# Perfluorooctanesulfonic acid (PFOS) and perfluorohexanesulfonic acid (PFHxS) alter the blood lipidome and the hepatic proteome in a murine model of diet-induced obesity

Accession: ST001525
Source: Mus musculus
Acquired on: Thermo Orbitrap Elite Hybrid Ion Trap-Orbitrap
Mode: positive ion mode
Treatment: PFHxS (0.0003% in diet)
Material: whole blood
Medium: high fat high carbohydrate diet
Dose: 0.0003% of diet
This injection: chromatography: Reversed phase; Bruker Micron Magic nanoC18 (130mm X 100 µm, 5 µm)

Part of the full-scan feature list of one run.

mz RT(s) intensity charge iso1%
763.216 3023 1.1e5 1 44
909.238 3023 6.9e4 - -
645.204 3023 6.1e4 1 45
768.173 3023 6.0e4 - -
951.200 3023 3.9e4 1 60
836.198 3027 3.7e4 - -
536.165 3030 2.0e5 1 34
601.178 3030 1.4e5 1 38
569.384 3030 5.3e4 1 41
639.628 3030 3.6e4 - -
467.102 3034 6.9e6 1 41
531.407 3034 2.6e5 1 29
553.389 3034 1.1e5 1 35
357.049 3034 8.3e4 1 24
547.402 3034 4.3e4 - -
445.120 3037 1.2e7 1 43
430.090 3037 6.2e6 - -
462.147 3037 1.2e6 1 25
449.113 3037 1.3e5 1 17
471.095 3037 7.5e4 1 20
434.082 3037 4.1e4 - -
483.076 3037 4.0e4 - -
431.087 3041 3.9e6 1 20
746.605 3054 1.2e5 1 49
784.585 3054 7.5e4 - -
799.158 3054 5.8e4 - -
803.170 3057 4.0e4 1 75
779.231 3069 1.5e6 - -
760.585 3069 6.9e5 1 46
758.569 3069 3.8e5 1 44
734.570 3069 3.7e5 1 41
782.567 3069 2.9e5 1 48
810.599 3069 2.4e5 1 53
766.538 3069 1.5e5 1 47
786.599 3069 1.4e5 1 46
703.574 3069 1.3e5 1 44
740.523 3069 1.0e5 1 43
808.583 3069 6.7e4 1 50
790.557 3069 5.6e4 1 41
756.551 3069 4.9e4 1 45
